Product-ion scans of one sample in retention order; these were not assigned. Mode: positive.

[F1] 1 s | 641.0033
455.992 / 0.065
540.012 / 0.088
582.018 / 0.063
602.023 / 1.000
603.026 / 0.069
641.002 / 0.077

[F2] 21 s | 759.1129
121.065 / 0.335
122.070 / 0.052
138.091 / 0.168
622.028 / 1.000
623.034 / 0.173

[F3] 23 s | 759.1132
121.065 / 0.296
138.091 / 0.208
622.030 / 1.000
623.032 / 0.126

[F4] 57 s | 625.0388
540.005 / 0.105
622.029 / 1.000
623.031 / 0.172

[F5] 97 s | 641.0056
582.021 / 0.079
602.024 / 1.000
603.023 / 0.098
637.976 / 0.051
640.999 / 0.082

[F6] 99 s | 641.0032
455.982 / 0.067
540.002 / 0.053
582.017 / 0.114
601.951 / 0.086
602.022 / 1.000
603.023 / 0.135
604.028 / 0.055
617.970 / 0.049
622.033 / 0.047
641.011 / 0.087

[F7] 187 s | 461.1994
459.183 / 0.413
461.199 / 1.000

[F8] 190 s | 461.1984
459.186 / 0.175
461.199 / 1.000

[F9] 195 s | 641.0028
288.934 / 0.055
540.000 / 0.082
582.011 / 0.096
583.018 / 0.071
602.022 / 1.000
603.030 / 0.132
622.027 / 0.090
637.968 / 0.066
638.273 / 0.074
639.272 / 0.064
641.001 / 0.137

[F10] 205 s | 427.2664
84.082 / 0.063
102.090 / 0.053
115.040 / 0.154
123.118 / 0.191
159.064 / 0.250
202.107 / 0.136
216.123 / 1.000
217.122 / 0.077
242.137 / 0.072

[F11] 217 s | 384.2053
72.083 / 0.044
156.138 / 0.160
178.120 / 0.197
183.150 / 0.298
205.131 / 1.000
206.135 / 0.048
331.216 / 0.046

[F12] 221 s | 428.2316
89.060 / 0.112
133.084 / 0.081
177.116 / 0.084
196.085 / 0.033
202.108 / 0.057
218.096 / 0.038
240.114 / 0.032
251.080 / 0.037
277.095 / 0.038
425.222 / 0.177
425.726 / 0.159
426.224 / 0.072
428.230 / 1.000

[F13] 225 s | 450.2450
89.061 / 0.074
133.084 / 0.083
155.070 / 0.062
202.105 / 0.100
262.128 / 0.076
277.095 / 0.059
359.252 / 0.063
370.881 / 0.044
447.235 / 0.393
447.740 / 0.169
448.241 / 0.063
450.243 / 1.000

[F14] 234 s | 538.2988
144.079 / 0.055
221.138 / 0.036
385.049 / 0.038
535.249 / 0.060
535.294 / 0.067
535.798 / 0.075
536.266 / 0.043
538.296 / 1.000

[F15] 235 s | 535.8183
133.086 / 0.197
533.261 / 1.000
534.265 / 0.409

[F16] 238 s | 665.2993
622.028 / 0.123
623.035 / 0.034
663.284 / 0.028
665.299 / 1.000

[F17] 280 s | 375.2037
121.050 / 0.035
134.056 / 0.027
135.065 / 0.069
331.217 / 0.031
373.191 / 0.154
375.202 / 1.000

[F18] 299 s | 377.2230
311.111 / 0.042
331.218 / 0.059
375.204 / 0.143
377.220 / 1.000

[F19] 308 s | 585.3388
123.117 / 0.361
159.064 / 0.064
202.107 / 0.146
216.123 / 1.000
324.216 / 0.153
371.217 / 0.470
372.219 / 0.164
523.243 / 0.052
558.019 / 0.180
585.337 / 0.308

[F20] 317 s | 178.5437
70.985 / 0.116
151.050 / 0.103
152.062 / 1.000
153.068 / 0.870
154.076 / 0.100
169.064 / 0.128

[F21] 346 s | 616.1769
475.989 / 0.014
477.985 / 0.020
540.004 / 0.057
555.173 / 0.023
557.162 / 0.309
558.019 / 0.027
558.164 / 0.113
559.170 / 0.020
614.182 / 0.059
616.178 / 1.000

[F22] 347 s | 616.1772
413.974 / 0.013
475.996 / 0.017
477.985 / 0.027
540.001 / 0.060
555.176 / 0.014
557.163 / 0.317
558.168 / 0.128
559.169 / 0.020
614.183 / 0.057
616.177 / 1.000

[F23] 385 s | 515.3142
86.098 / 0.062
104.108 / 0.451
146.981 / 0.214
184.073 / 0.043
313.273 / 0.270
314.277 / 0.043
459.249 / 1.000
460.251 / 0.118
478.330 / 0.068

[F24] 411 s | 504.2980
102.093 / 0.108
104.108 / 0.154
120.967 / 0.098
125.000 / 0.056
164.007 / 0.109
184.073 / 0.156
195.001 / 0.051
283.263 / 1.000
284.266 / 0.216
341.305 / 0.351
342.306 / 0.101
380.313 / 0.080
459.253 / 0.044
461.264 / 0.168
462.269 / 0.044
504.298 / 0.298

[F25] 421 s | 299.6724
86.099 / 0.086
104.108 / 0.473
112.992 / 0.176
118.921 / 0.040
124.999 / 0.163
130.028 / 0.041
131.002 / 0.237
136.930 / 0.227
139.033 / 0.087
149.012 / 0.135
150.038 / 0.055
154.941 / 0.190
158.040 / 0.067
162.947 / 0.041
167.022 / 0.041
172.952 / 0.242
180.958 / 0.236
181.025 / 0.044
184.073 / 1.000
190.962 / 0.187
198.967 / 0.144
210.966 / 0.136
216.977 / 0.208
228.976 / 0.209
240.103 / 0.067
244.020 / 0.042
246.989 / 0.105
258.043 / 0.097
273.006 / 0.053
296.052 / 0.044

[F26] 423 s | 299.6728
86.099 / 0.176
104.109 / 0.346
112.991 / 0.222
118.922 / 0.086
124.999 / 0.274
131.002 / 0.251
135.924 / 0.083
136.931 / 0.208
149.012 / 0.219
154.942 / 0.382
162.945 / 0.213
172.952 / 0.288
180.958 / 0.239
184.071 / 1.000
190.962 / 0.237
192.963 / 0.071
198.968 / 0.287
210.966 / 0.158
216.978 / 0.254
228.977 / 0.353
244.025 / 0.097
246.990 / 0.216
258.039 / 0.132

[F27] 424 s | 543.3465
86.098 / 0.053
104.107 / 0.315
146.981 / 0.234
341.304 / 0.190
487.279 / 1.000
488.282 / 0.131

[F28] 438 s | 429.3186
85.029 / 0.074
95.086 / 0.045
184.073 / 0.110
426.359 / 0.090
429.319 / 1.000

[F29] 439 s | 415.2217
95.085 / 0.043
114.093 / 0.068
132.102 / 1.000
133.104 / 0.064
150.113 / 0.125
184.072 / 0.171
284.244 / 0.046
311.294 / 0.852
312.300 / 0.138
415.223 / 0.185

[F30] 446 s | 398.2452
85.031 / 0.051
169.104 / 0.034
184.073 / 0.055
396.225 / 0.050
398.246 / 1.000

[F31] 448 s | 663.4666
143.070 / 0.007
184.073 / 0.165
185.075 / 0.009
341.303 / 0.010
477.358 / 0.029
481.352 / 0.016
663.466 / 1.000

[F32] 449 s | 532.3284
102.092 / 0.129
311.294 / 1.000
312.296 / 0.219
408.345 / 0.090
532.328 / 0.382

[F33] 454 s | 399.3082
109.101 / 0.007
133.106 / 0.012
145.102 / 0.014
173.094 / 0.012
184.074 / 0.019
197.129 / 0.008
225.165 / 0.007
267.172 / 0.008
311.188 / 0.007
337.209 / 0.007
337.252 / 0.008
351.265 / 0.019
352.274 / 0.010
399.308 / 1.000

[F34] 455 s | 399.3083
109.101 / 0.014
145.099 / 0.018
159.122 / 0.012
161.096 / 0.011
173.096 / 0.020
175.014 / 0.070
184.073 / 0.018
201.125 / 0.011
213.126 / 0.014
217.102 / 0.013
231.073 / 0.026
351.271 / 0.036
352.273 / 0.016
352.308 / 0.014
379.299 / 0.017
399.308 / 1.000

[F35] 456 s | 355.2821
125.000 / 0.074
184.074 / 0.191
264.270 / 0.097
265.277 / 0.067
297.281 / 0.044
303.189 / 0.073
317.180 / 0.083
335.193 / 0.078
355.282 / 1.000

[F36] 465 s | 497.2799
184.076 / 0.073
252.149 / 0.032
362.260 / 0.073
371.263 / 0.146
380.268 / 0.047
437.203 / 0.034
441.218 / 0.237
442.218 / 0.083
497.278 / 1.000

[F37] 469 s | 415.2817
311.293 / 0.085
362.258 / 0.061
367.196 / 0.116
412.264 / 0.048
413.325 / 1.000
415.277 / 0.098

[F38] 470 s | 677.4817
125.001 / 0.033
184.073 / 0.485
185.074 / 0.043
341.311 / 0.029
347.255 / 0.056
350.257 / 0.029
353.267 / 0.029
491.369 / 0.041
535.390 / 0.032
674.430 / 0.035
675.427 / 0.033
677.481 / 1.000

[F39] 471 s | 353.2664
86.099 / 0.050
125.000 / 0.166
184.043 / 0.046
184.073 / 1.000
185.077 / 0.045
264.268 / 0.532
265.270 / 0.083

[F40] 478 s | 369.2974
145.103 / 0.026
265.266 / 0.024
311.292 / 0.267
312.301 / 0.069
319.277 / 0.036
337.294 / 0.031
369.298 / 1.000

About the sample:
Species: Mus musculus
Instrument: impact
Preparation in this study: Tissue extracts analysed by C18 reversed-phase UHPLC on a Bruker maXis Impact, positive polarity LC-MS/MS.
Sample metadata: material: cervix; treatment: Candida colonization; method: C18 RP-UHPLC positive maXis Impact
